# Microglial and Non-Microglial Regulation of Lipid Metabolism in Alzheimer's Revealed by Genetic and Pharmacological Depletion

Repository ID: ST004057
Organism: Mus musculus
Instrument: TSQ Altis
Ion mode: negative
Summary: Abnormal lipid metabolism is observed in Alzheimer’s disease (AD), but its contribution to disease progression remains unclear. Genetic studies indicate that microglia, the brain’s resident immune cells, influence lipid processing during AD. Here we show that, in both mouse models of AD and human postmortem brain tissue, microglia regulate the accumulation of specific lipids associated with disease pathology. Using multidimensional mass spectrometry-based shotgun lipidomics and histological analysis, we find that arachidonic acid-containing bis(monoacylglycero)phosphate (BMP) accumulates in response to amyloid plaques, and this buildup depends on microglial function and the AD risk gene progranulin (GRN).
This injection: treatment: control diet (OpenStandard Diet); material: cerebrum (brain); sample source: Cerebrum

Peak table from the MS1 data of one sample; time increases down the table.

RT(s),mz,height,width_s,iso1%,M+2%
25,758.4,9.3e4,5,-,-
25,700.9,9.3e4,8,-,-
25,907.1,9.1e4,2,-,-
25,507.5,7.9e4,7,-,-
25,854.6,7.9e4,6,-,-
25,799.9,6.8e4,3,-,-
25,869.1,6.1e4,4,-,-
25,998.1,5.3e4,4,-,-
25,903.5,4.2e4,3,-,-
26,764.2,1.4e5,5,-,-
26,715.4,1.1e5,6,-,-
26,689.2,1.0e5,8,-,-
26,700.2,9.8e4,8,-,-
26,920.9,8.2e4,5,-,-
26,636.3,7.5e4,10,-,-
26,931.3,7.5e4,3,-,-
26,967.3,7.4e4,3,95,-
26,635.3,6.9e4,14,-,-
26,963.4,5.8e4,3,-,-
26,601.6,1.2e5,7,-,-
26,979.8,7.4e4,4,-,-
26,893.1,7.1e4,4,-,-
26,925.6,6.1e4,4,-,-
26,956.4,4.9e4,4,-,-
26,953.9,4.0e4,4,-,-
26,899.9,3.6e4,6,-,-
27,665.8,1.4e5,4,-,-
27,702.1,1.2e5,5,52,-
27,611.9,1.0e5,3,-,-
27,651.1,8.8e4,2,-,-
27,697.2,7.0e4,5,-,-
27,511.8,6.9e4,3,-,-
27,973.2,6.4e4,4,-,-
27,919.4,6.1e4,4,-,-
27,507.9,5.2e4,4,-,-
27,930.7,3.6e4,3,-,-
27,681.0,8.5e4,4,70,-
27,903.0,7.8e4,4,-,-
27,660.8,7.6e4,5,-,-
27,936.1,6.4e4,5,-,-
27,931.8,5.6e4,4,-,-
27,954.2,5.2e4,5,-,-
28,526.3,1.4e5,4,-,-
28,909.5,8.3e4,4,-,-
28,577.1,8.1e4,2,-,-
28,932.4,5.2e4,3,-,-
28,772.8,2.5e5,3,-,-
28,898.6,6.6e4,2,-,-
28,973.6,5.1e4,7,-,-
